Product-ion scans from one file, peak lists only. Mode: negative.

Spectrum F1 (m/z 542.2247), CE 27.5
61.9883 1.00

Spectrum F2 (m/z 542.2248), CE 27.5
61.9883 1.00

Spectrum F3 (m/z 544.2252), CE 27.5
59.0138 0.02,
61.9884 1.00

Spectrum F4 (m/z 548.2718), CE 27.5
61.9884 1.00,
70.0536 0.03,
80.9653 0.05

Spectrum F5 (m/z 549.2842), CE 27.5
68.9737 0.26,
69.9434 1.00,
69.9472 0.58,
189.8577 0.29,
261.2548 0.33,
277.2176 0.50

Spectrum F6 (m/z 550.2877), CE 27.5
61.9883 1.00,
69.0203 0.14

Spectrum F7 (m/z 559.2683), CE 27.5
90.9927 0.31,
207.1031 1.00,
331.3310 0.34,
347.8551 0.36,
349.1668 0.38,
424.3353 0.37,
443.7797 0.33,
454.4662 0.36

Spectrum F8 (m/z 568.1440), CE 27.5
61.9883 1.00,
133.0297 0.04

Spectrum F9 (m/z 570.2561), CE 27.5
61.9884 1.00

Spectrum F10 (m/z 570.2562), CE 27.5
61.9884 1.00

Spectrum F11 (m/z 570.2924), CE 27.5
61.9883 1.00,
69.0479 0.07

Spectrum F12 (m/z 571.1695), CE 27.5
59.0139 0.18,
71.0138 0.02,
78.9592 0.06,
79.9575 0.03,
96.9602 1.00,
101.0247 0.02,
114.9344 0.05,
116.9287 0.06,
145.0298 0.02,
211.0762 0.02,
485.1716 0.03

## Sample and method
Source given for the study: Lygodium japonicum
Acquired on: Q Exactive
Study: Reference metabolome of Lygodium japonicum, several tissues, redundant spectra removed
